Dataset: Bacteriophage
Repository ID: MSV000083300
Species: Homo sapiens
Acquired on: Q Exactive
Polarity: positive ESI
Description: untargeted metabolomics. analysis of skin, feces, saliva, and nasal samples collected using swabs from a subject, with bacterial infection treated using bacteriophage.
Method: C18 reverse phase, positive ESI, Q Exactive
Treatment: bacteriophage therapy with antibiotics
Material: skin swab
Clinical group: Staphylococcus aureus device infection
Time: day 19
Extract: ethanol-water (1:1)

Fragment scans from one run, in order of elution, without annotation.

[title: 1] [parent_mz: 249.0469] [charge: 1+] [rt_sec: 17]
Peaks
112.896[302]
119.019[140]
129.003[478]
131.019[84]
143.019[422]
147.014[999]
155.019[317]
159.014[242]
161.029[310]
171.014[123]
173.029[382]
177.024[193]
180.893[104]
185.029[65]
189.024[596]
207.035[80]
221.051[80]
249.046[506]
$$$$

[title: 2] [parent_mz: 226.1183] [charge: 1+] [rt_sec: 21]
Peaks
70.065[35]
83.060[293]
95.060[95]
96.044[40]
109.076[37]
110.071[66]
116.071[57]
124.087[82]
129.066[84]
152.094[66]
156.077[49]
165.103[104]
166.123[52]
180.113[895]
182.081[49]
182.129[89]
208.062[49]
226.120[999]
$$$$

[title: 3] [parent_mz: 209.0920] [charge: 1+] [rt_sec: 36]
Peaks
70.065[25]
71.049[233]
107.049[25]
121.039[76]
121.065[37]
139.050[242]
148.112[24]
149.060[46]
149.096[32]
163.039[49]
163.076[24]
166.086[31]
166.123[37]
177.055[42]
181.049[31]
191.035[72]
191.082[721]
209.094[999]
$$$$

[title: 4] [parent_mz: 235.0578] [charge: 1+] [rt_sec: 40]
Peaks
51.952[35]
67.054[50]
87.045[65]
103.039[72]
113.964[106]
154.941[60]
172.823[40]
172.953[66]
190.964[47]
223.795[45]
235.058[999]
$$$$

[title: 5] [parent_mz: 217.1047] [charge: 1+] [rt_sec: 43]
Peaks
103.951[65]
173.108[73]
185.065[101]
194.070[64]
199.065[317]
217.105[999]
$$$$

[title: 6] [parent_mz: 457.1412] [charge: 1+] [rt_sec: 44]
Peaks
61.960[37]
186.055[44]
199.064[142]
217.075[127]
279.026[60]
297.032[999]
315.042[549]
$$$$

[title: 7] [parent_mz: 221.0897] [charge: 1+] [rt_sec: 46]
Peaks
69.034[35]
83.022[53]
89.060[70]
105.070[42]
123.042[56]
133.087[42]
151.808[41]
158.061[54]
161.058[104]
175.087[110]
179.070[108]
221.091[999]
$$$$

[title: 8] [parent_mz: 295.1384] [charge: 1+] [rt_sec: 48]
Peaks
86.097[82]
97.065[30]
125.097[38]
192.100[112]
215.059[39]
235.105[704]
235.127[37]
252.132[50]
295.139[999]
$$$$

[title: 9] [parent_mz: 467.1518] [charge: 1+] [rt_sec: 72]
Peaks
69.991[87]
89.007[87]
132.947[95]
193.039[98]
304.090[138]
305.099[169]
367.854[108]
467.147[999]
$$$$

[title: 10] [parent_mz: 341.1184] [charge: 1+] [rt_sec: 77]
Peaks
68.078[62]
195.099[227]
233.788[66]
281.147[208]
283.929[85]
341.118[999]
$$$$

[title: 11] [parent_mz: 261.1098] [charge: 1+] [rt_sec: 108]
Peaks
89.054[68]
123.908[68]
243.056[94]
261.110[999]
$$$$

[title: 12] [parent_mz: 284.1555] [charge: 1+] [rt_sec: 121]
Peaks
74.965[35]
114.066[670]
266.143[40]
284.155[999]
$$$$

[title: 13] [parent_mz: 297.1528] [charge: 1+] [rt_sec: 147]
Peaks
83.023[70]
194.115[546]
237.121[808]
297.152[999]
$$$$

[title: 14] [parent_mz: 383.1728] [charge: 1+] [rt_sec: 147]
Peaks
167.068[39]
181.083[25]
211.064[64]
211.095[28]
229.075[999]
247.085[493]
252.092[31]
325.162[28]
365.194[44]
383.168[268]
$$$$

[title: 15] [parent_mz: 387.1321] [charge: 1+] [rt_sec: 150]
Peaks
70.065[29]
213.043[233]
229.075[45]
231.054[999]
247.086[35]
249.065[420]
254.070[44]
254.152[20]
370.143[38]
387.132[315]
$$$$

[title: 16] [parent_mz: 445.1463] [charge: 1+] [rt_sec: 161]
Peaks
123.044[191]
146.117[52]
147.044[76]
151.039[83]
163.040[75]
217.105[67]
248.065[89]
275.126[86]
293.139[78]
357.442[54]
415.135[203]
442.024[55]
445.150[999]
$$$$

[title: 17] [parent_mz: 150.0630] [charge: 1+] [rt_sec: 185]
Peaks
96.052[20]
105.033[216]
106.037[727]
150.063[999]
$$$$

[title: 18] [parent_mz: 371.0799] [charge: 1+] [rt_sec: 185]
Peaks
56.965[48]
105.033[65]
149.060[24]
150.984[79]
179.001[134]
197.012[999]
212.985[72]
215.023[417]
220.028[28]
220.990[26]
239.000[106]
241.038[21]
249.043[28]
265.016[122]
267.054[423]
283.026[220]
285.065[145]
371.080[368]
$$$$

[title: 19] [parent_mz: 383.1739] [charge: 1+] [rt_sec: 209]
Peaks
56.965[24]
99.044[23]
123.042[134]
185.085[24]
203.096[193]
211.064[40]
221.106[76]
229.075[429]
247.085[999]
252.091[26]
265.096[75]
365.197[26]
$$$$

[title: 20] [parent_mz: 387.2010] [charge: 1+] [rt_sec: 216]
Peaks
55.055[253]
69.070[483]
83.086[999]
97.065[177]
97.101[598]
107.086[134]
111.080[426]
125.060[134]
125.096[544]
139.075[126]
143.070[756]
157.086[172]
161.081[134]
175.097[507]
189.112[314]
213.111[182]
227.127[141]
387.206[523]
$$$$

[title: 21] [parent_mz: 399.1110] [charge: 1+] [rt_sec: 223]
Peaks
56.965[51]
59.050[31]
81.070[31]
99.044[31]
105.033[35]
112.076[41]
125.096[28]
149.060[27]
160.991[32]
179.002[147]
197.012[999]
211.027[27]
215.022[454]
220.028[41]
237.043[31]
295.085[230]
313.096[73]
399.111[431]
$$$$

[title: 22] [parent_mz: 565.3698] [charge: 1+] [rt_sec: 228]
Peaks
123.043[53]
137.058[59]
201.005[99]
299.078[129]
327.072[152]
565.374[999]
$$$$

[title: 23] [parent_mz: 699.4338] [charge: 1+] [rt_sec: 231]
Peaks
229.075[135]
247.085[68]
269.106[94]
287.116[31]
333.173[61]
351.184[133]
369.195[999]
387.205[360]
410.221[32]
$$$$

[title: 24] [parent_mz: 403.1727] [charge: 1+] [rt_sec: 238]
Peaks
71.049[54]
144.098[52]
202.872[66]
257.714[66]
270.242[71]
280.878[63]
403.167[999]
$$$$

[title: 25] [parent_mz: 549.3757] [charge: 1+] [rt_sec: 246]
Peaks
81.071[37]
123.041[41]
125.079[35]
142.086[42]
163.073[55]
297.863[38]
333.168[119]
335.184[54]
549.379[999]
$$$$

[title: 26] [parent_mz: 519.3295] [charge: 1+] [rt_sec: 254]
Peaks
83.086[81]
97.101[80]
98.940[58]
107.085[125]
109.065[81]
125.096[207]
143.107[77]
175.096[81]
184.073[135]
385.662[67]
519.326[999]
$$$$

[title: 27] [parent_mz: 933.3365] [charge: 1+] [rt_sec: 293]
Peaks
105.034[142]
149.060[691]
179.001[69]
197.012[557]
215.023[350]
223.028[91]
267.054[512]
285.065[224]
327.053[239]
345.066[80]
347.009[73]
371.080[558]
389.092[103]
451.037[541]
469.049[398]
556.479[70]
579.067[72]
619.224[999]
$$$$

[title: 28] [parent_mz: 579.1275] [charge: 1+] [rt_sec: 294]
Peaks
81.034[61]
105.033[264]
105.070[42]
149.060[35]
150.984[320]
155.010[38]
177.000[63]
182.974[67]
194.974[78]
195.011[70]
200.984[58]
212.984[319]
220.989[126]
230.995[32]
239.000[430]
265.016[510]
283.026[999]
306.042[93]
$$$$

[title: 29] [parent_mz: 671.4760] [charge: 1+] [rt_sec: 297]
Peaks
72.070[44]
95.049[59]
212.099[42]
215.993[39]
337.104[64]
337.205[65]
355.215[277]
357.147[149]
373.226[999]
374.229[51]
391.237[53]
409.445[55]
671.474[65]
$$$$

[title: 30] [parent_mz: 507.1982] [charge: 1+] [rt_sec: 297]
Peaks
81.070[72]
93.070[55]
95.085[71]
107.086[102]
121.102[78]
125.096[113]
127.112[111]
155.106[64]
196.944[64]
199.144[60]
397.449[72]
507.199[999]
$$$$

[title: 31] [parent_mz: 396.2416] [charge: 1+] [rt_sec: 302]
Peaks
60.045[49]
81.070[32]
109.101[22]
125.060[35]
207.839[21]
277.105[31]
307.373[20]
319.193[43]
337.204[189]
355.215[999]
373.226[924]
391.235[61]
396.242[61]
$$$$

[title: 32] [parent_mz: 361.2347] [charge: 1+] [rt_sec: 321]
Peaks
55.055[60]
64.020[64]
69.070[97]
71.086[58]
89.060[123]
97.101[75]
105.033[65]
109.101[120]
111.117[144]
151.111[68]
156.130[62]
161.192[56]
163.075[64]
195.122[78]
361.236[999]
$$$$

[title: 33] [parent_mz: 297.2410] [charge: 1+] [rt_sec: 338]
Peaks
57.070[156]
67.055[164]
69.070[43]
81.070[281]
83.086[50]
93.070[53]
95.085[263]
107.085[54]
109.101[209]
121.101[46]
123.117[121]
127.112[85]
135.117[64]
155.143[53]
169.122[503]
183.138[50]
279.232[173]
297.240[999]
$$$$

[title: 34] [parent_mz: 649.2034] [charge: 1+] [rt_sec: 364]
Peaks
58.945[36]
70.029[46]
85.039[47]
105.034[428]
149.060[999]
198.000[39]
214.887[46]
231.765[42]
250.881[45]
278.042[45]
380.734[56]
410.705[48]
524.107[51]
642.064[45]
649.203[228]
$$$$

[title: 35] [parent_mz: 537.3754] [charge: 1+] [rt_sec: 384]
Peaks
57.070[83]
67.987[57]
71.086[75]
89.060[113]
99.049[66]
211.094[103]
239.125[116]
305.946[71]
341.869[80]
349.271[166]
400.184[75]
537.377[999]
$$$$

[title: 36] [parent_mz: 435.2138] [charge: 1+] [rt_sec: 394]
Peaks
57.070[125]
68.101[59]
71.086[90]
81.070[80]
95.086[101]
130.115[65]
133.847[69]
138.972[64]
162.808[69]
435.215[999]
$$$$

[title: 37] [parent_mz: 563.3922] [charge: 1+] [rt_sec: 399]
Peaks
62.906[28]
70.098[31]
105.125[37]
124.049[154]
142.075[32]
163.073[36]
165.089[245]
207.100[209]
207.136[999]
208.107[101]
221.114[80]
249.146[153]
251.126[228]
266.150[58]
267.156[187]
337.234[71]
424.743[37]
563.393[99]
$$$$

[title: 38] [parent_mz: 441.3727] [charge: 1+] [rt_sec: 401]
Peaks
69.070[356]
81.070[463]
95.086[967]
107.086[406]
109.101[999]
111.117[309]
119.086[474]
121.101[498]
123.117[612]
133.101[345]
135.117[448]
149.132[401]
159.117[293]
161.132[279]
173.132[272]
175.148[285]
405.353[419]
423.368[432]
$$$$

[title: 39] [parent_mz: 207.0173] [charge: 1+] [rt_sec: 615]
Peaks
115.964[999]
116.972[57]
133.975[440]
156.991[71]
165.991[84]
184.001[162]
$$$$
